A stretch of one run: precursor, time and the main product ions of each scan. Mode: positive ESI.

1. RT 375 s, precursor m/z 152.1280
'92.9765': 19.38 | '106.9502': 11.76 | '108.9574': 11.72 | '110.9093': 9.48 | '111.8844': 21.26 | '124.8975': 22.53 | '125.9193': 7.39 | '134.8958': 60.16 | '135.9501': 100.00

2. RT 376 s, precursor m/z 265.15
'100.0221': 4.12 | '120.0027': 100.00 | '219.1020': 21.96 | '247.1801': 11.30

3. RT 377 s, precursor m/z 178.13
'87.8727': 100.00 | '96.8812': 7.48 | '115.9492': 91.12 | '119.9191': 6.00 | '122.9446': 7.16 | '124.0767': 4.15 | '131.9893': 16.63 | '134.0508': 6.41 | '137.0032': 8.44 | '138.0892': 5.11 | '150.1027': 23.64 | '151.0815': 7.98 | '158.0165': 17.48 | '159.8291': 14.00 | '161.0586': 4.60 | '164.0735': 5.19 | '169.1113': 12.85

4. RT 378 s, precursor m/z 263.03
'181.2097': 5.07 | '216.8831': 100.00 | '220.0898': 5.87 | '221.0112': 10.69 | '244.9841': 14.93 | '263.0312': 4.77

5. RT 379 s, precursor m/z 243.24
'197.0205': 12.22 | '198.1070': 100.00 | '202.1249': 11.35 | '207.0241': 5.59 | '215.2750': 5.13 | '225.1197': 15.55 | '226.1291': 5.12 | '234.1376': 5.09

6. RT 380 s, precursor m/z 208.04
'98.1118': 5.91 | '110.8429': 5.90 | '135.0052': 6.93 | '149.0634': 30.96 | '151.9260': 15.87 | '163.0282': 10.41 | '164.9218': 6.99 | '165.9202': 13.45 | '166.8852': 100.00 | '176.1122': 17.58 | '180.9492': 20.14 | '184.8873': 27.42 | '186.7862': 7.92 | '189.1692': 7.06 | '190.0974': 69.92 | '191.0546': 49.05 | '195.8004': 11.91 | '199.1437': 8.29

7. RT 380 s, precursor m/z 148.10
'67.9446': 4.47 | '72.0708': 11.19 | '75.9205': 5.06 | '90.0618': 9.77 | '101.8791': 13.42 | '103.0342': 26.45 | '104.9211': 14.76 | '106.0348': 5.79 | '115.9008': 6.30 | '118.9276': 18.99 | '119.9787': 33.29 | '120.9392': 9.55 | '129.8421': 100.00 | '130.9223': 12.36 | '133.1299': 4.04

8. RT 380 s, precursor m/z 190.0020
'116.0173': 4.09 | '123.1047': 6.40 | '141.1129': 7.72 | '144.8809': 8.28 | '146.0358': 4.26 | '148.9074': 57.62 | '159.9798': 11.47 | '168.9153': 26.12 | '171.9924': 100.00 | '173.0217': 27.98 | '180.8783': 25.07

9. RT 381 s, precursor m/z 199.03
'68.8900': 37.21 | '72.0253': 16.74 | '80.9651': 44.23 | '82.9188': 99.59 | '83.9570': 17.84 | '92.9395': 37.31 | '94.9448': 33.75 | '96.9991': 93.08 | '99.9874': 36.20 | '106.9639': 36.96 | '111.0027': 48.44 | '113.9676': 29.43 | '120.9871': 47.23 | '125.0184': 19.76 | '128.0366': 27.87 | '157.9286': 100.00 | '163.0814': 24.72 | '181.0089': 79.05

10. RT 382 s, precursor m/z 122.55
'80.9766': 49.56 | '88.0245': 9.06 | '94.1290': 11.19 | '94.9167': 5.20 | '103.9708': 100.00 | '105.0795': 23.24

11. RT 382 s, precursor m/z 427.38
'128.9081': 10.93 | '175.9780': 6.05 | '251.0720': 5.69 | '268.9669': 100.00 | '286.2559': 4.96 | '286.9819': 47.61 | '409.3431': 12.57 | '410.3080': 4.25 | '418.5035': 8.18

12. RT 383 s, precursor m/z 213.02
'87.9790': 10.06 | '94.9912': 8.96 | '119.0313': 10.40 | '129.0828': 7.86 | '130.9848': 16.61 | '132.1177': 7.45 | '143.1440': 7.87 | '159.1055': 9.82 | '170.1309': 50.49 | '171.1413': 6.80 | '171.8831': 29.25 | '177.1432': 8.90 | '181.2012': 7.31 | '183.1694': 8.10 | '184.1973': 6.42 | '194.2271': 10.49 | '195.1222': 100.00 | '195.7935': 9.05

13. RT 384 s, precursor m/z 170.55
'71.9176': 13.10 | '88.8838': 100.00 | '97.9106': 5.76 | '124.9922': 4.68 | '129.0195': 4.37 | '129.8546': 9.36 | '151.8510': 9.86 | '153.0328': 15.66

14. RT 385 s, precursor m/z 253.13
'102.9561': 12.65 | '133.1201': 7.31 | '147.0630': 14.58 | '197.1494': 12.40 | '203.0115': 7.78 | '207.0122': 46.24 | '211.9510': 7.24 | '216.9610': 6.47 | '235.0428': 100.00

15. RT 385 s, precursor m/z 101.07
'56.0048': 6.30 | '56.9902': 9.15 | '72.9409': 35.69 | '82.9237': 100.00 | '84.0111': 35.84 | '85.9778': 10.09

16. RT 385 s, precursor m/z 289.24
'185.0776': 14.50 | '195.1592': 17.64 | '197.0719': 37.96 | '201.0044': 10.06 | '204.8163': 10.12 | '208.0897': 30.98 | '211.0627': 9.41 | '229.0539': 13.64 | '230.0293': 9.71 | '243.2196': 34.81 | '244.1628': 13.06 | '247.9743': 100.00 | '253.3085': 24.78 | '261.8655': 8.82 | '271.1086': 24.45 | '271.9473': 18.05 | '278.7328': 25.12 | '279.7028': 20.79

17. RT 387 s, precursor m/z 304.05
'148.8609': 8.20 | '157.0701': 11.09 | '166.0753': 37.79 | '205.9560': 11.32 | '228.1167': 32.10 | '234.0678': 16.64 | '236.9101': 8.18 | '239.9131': 8.60 | '257.1151': 13.16 | '258.2255': 23.34 | '259.1646': 10.64 | '262.8070': 100.00 | '269.1611': 9.78 | '279.2633': 23.05 | '280.8508': 54.83 | '282.7698': 24.76 | '286.2183': 24.22 | '286.9376': 54.44

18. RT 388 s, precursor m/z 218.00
'117.9218': 5.36 | '129.0381': 6.23 | '130.1492': 5.41 | '135.9598': 5.14 | '147.1274': 6.77 | '150.1466': 5.54 | '155.0227': 17.74 | '171.8683': 79.00 | '173.2176': 8.96 | '174.1282': 11.49 | '176.8121': 100.00 | '181.1765': 5.10 | '183.1281': 13.46 | '190.0655': 34.74 | '191.1421': 6.28 | '199.0638': 17.43 | '200.1244': 70.85 | '201.0453': 47.27

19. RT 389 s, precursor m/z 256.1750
'95.0980': 4.04 | '109.0652': 4.61 | '120.9830': 5.22 | '130.9173': 8.52 | '138.1184': 7.40 | '209.1457': 7.25 | '209.8210': 5.27 | '214.9223': 86.04 | '238.2229': 25.05 | '239.1328': 100.00 | '243.9417': 9.55

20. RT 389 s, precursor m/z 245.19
'85.9796': 100.00 | '132.0648': 12.27 | '187.1440': 16.54 | '199.0942': 42.55 | '199.9989': 5.07 | '227.0577': 39.77 | '228.0298': 5.39 | '236.1860': 7.20

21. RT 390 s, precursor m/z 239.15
'119.0847': 9.03 | '132.9986': 59.08 | '144.8750': 13.26 | '147.1483': 10.53 | '163.0141': 28.86 | '171.1274': 9.34 | '184.0768': 6.76 | '195.0734': 14.17 | '197.0037': 65.38 | '198.0479': 23.93 | '203.1461': 17.79 | '203.9683': 7.10 | '208.0916': 11.65 | '211.1181': 8.15 | '217.2343': 12.04 | '221.1244': 100.00 | '222.0960': 43.21 | '233.0664': 20.76

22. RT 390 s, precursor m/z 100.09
'56.9168': 27.76 | '57.9675': 5.40 | '58.9262': 96.88 | '71.0500': 43.73 | '71.9937': 71.24 | '83.0425': 100.00

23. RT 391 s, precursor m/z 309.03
'116.8865': 7.17 | '142.9448': 7.38 | '166.1676': 22.22 | '166.9718': 12.33 | '171.1036': 4.04 | '194.9750': 4.70 | '209.2475': 6.28 | '263.0100': 100.00 | '267.8000': 33.18 | '272.8971': 12.43 | '280.7058': 4.55 | '290.9262': 38.82 | '300.0359': 8.94

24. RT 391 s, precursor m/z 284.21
'179.8642': 4.69 | '238.2000': 5.68 | '239.1902': 100.00 | '243.0315': 21.68 | '247.3098': 5.98 | '257.2389': 9.22 | '262.7825': 5.55 | '266.2125': 11.29 | '267.2028': 20.15 | '275.8159': 5.00 | '277.8765': 10.82

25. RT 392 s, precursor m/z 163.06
'88.9500': 4.27 | '90.9121': 22.78 | '106.9786': 11.22 | '116.8810': 66.36 | '120.0024': 8.43 | '120.8874': 100.00 | '121.9070': 19.53 | '135.1446': 4.14 | '138.9693': 8.19 | '145.0850': 12.38

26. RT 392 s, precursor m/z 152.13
'89.8686': 4.10 | '106.9925': 5.85 | '107.8659': 8.94 | '110.0093': 4.40 | '111.0399': 7.31 | '124.0255': 11.51 | '124.9245': 5.39 | '133.9589': 17.11 | '134.9626': 100.00

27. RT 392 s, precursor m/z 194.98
'133.1182': 8.23 | '134.9866': 17.49 | '138.1267': 5.46 | '149.0942': 4.91 | '152.8342': 5.58 | '153.8950': 100.00 | '163.0173': 8.17 | '166.1516': 6.18 | '176.1332': 4.45 | '177.0229': 16.91

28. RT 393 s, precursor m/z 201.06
'99.0702': 11.63 | '99.9104': 4.68 | '108.9037': 11.20 | '110.8437': 13.23 | '113.9383': 30.93 | '120.9901': 16.16 | '125.0273': 4.96 | '129.1166': 50.29 | '141.1515': 6.92 | '154.9523': 33.06 | '156.0481': 9.80 | '158.8402': 7.76 | '160.0095': 36.62 | '168.9088': 8.78 | '173.1770': 4.38 | '182.0974': 8.69 | '183.0808': 100.00 | '184.0786': 8.55

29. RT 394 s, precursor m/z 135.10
'72.9475': 44.63 | '88.9150': 100.00 | '116.9271': 53.37

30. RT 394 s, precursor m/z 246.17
'84.9029': 56.98 | '187.0240': 100.00 | '204.9496': 4.70 | '228.0401': 4.14 | '228.9987': 19.71

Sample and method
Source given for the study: sea water
Instrument: TSQ Vantage (Thermo Scientific)
Sample: method: reverse phase LC, TSQ Vantage SRM, ESI; material: surface seawater; setting: coastal bay, surface water
Dataset: MetaboLights MTBLS293 - GNPS Metabolites from surface seawater collected in Narragansett Bay
Repository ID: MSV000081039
